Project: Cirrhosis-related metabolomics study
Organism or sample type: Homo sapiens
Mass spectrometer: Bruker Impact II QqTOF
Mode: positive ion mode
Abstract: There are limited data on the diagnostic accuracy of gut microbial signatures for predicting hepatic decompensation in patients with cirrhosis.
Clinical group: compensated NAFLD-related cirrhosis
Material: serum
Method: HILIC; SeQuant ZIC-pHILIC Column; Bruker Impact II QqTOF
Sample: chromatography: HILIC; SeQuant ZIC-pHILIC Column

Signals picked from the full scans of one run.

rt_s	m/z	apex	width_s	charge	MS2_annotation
164	386.239	3.0e3	15	-
164	430.265	2.9e3	12	-
167	240.160	5.6e4	15	1
167	226.181	1.4e4	12	1
167	244.192	1.3e4	12	1
167	205.123	9.5e3	15	-	C13H17O2+
167	222.149	6.8e3	12	-
170	239.150	5.4e4	15	-
170	256.176	1.2e4	15	-	C10H22O6 [M+NH4]+
170	173.082	3.4e3	21	-
173	187.097	1.0e4	30	-
173	578.340	6.8e3	21	1
173	185.118	3.2e3	24	-
173	331.130	3.0e3	21	-
173	622.364	2.8e3	18	-
176	446.260	2.7e4	18	1
176	490.286	2.3e4	21	1
176	534.313	1.3e4	18	1
176	165.113	8.9e3	15	-
176	212.164	3.9e3	18	-
179	195.123	1.3e5	15	1
179	402.234	2.7e4	18	1
179	301.119	9.9e3	24	1
179	133.086	6.4e3	15	-
179	212.151	5.3e3	12	-
179	89.060	4.8e3	18	-
182	358.208	1.3e4	21	1
182	351.218	8.2e3	21	1
182	184.134	7.8e3	12	-
182	202.145	6.6e3	12	-
182	633.257	3.1e3	74	1
185	114.092	2.9e4	18	1
185	315.196	5.8e3	18	1
185	369.227	3.0e3	18	-
188	171.102	5.2e3	24	-
188	153.092	4.2e3	20	-
193	114.067	3.1e3	125	-
199	315.135	5.3e3	36	1
202	151.097	5.3e4	15	1
202	168.124	6.2e3	15	-
202	647.271	3.2e3	24	-
205	185.129	1.9e5	18	1
205	333.145	8.6e4	27	1
205	126.092	1.5e4	18	-	C7H12NO+
205	665.282	8.1e3	24	1
205	89.060	7.2e3	15	-
205	767.388	5.3e3	51	1
205	125.108	4.8e3	18	-
205	143.118	3.8e3	18	-
208	915.392	5.4e3	27	1
211	791.388	5.0e3	42	1
211	743.388	3.9e3	54	1
214	238.090	4.1e4	27	1
214	100.076	3.5e3	15	-
214	86.060	3.0e3	15	-
217	583.256	3.3e4	59	1
220	581.241	1.6e4	57	-
223	111.056	3.4e3	36	-
226	232.155	4.4e3	42	-
235	435.251	3.3e3	48	1
235	459.251	3.1e3	48	-
235	774.542	3.0e3	77	-
238	181.073	7.9e4	18	1
238	582.246	1.2e4	60	-
238	203.128	7.1e3	18	-
238	665.246	6.7e3	27	1
238	220.155	5.0e3	18	-
238	185.118	3.9e3	15	-
238	416.317	3.7e3	24	-
238	476.278	3.0e3	45	-
241	118.087	4.1e3	18	-
241	199.098	3.8e3	18	-
241	100.076	3.6e3	15	-
241	217.108	3.3e3	21	-
241	452.278	2.9e3	48	-
247	534.313	6.9e3	30	1
250	490.286	1.3e4	27	1
253	151.087	7.0e3	21	-
256	134.061	3.0e4	21	1
256	446.260	2.1e4	24	1
256	155.082	8.6e3	18	-
256	301.119	4.9e3	18	-
256	758.569	4.1e3	18	1
256	450.322	3.2e3	21	-
256	783.550	2.9e3	51	-
259	703.576	6.3e3	12	-
259	128.071	4.0e3	21	-
259	237.134	2.9e3	21	-
262	402.234	2.7e4	24	1
265	524.371	2.9e5	18	1
265	522.356	1.0e5	21	1
265	544.340	4.3e4	18	1
265	546.354	2.0e4	18	-
265	568.341	1.0e4	15	-
265	480.346	1.0e4	18	1	C24H51NO6P+
265	570.354	6.3e3	15	-
265	1003.701	4.0e3	18	1
265	542.325	3.5e3	18	1
268	520.340	6.1e4	21	1	LPC 18:2, C26H50NO7P [M+H]+
268	510.356	1.1e4	18	1
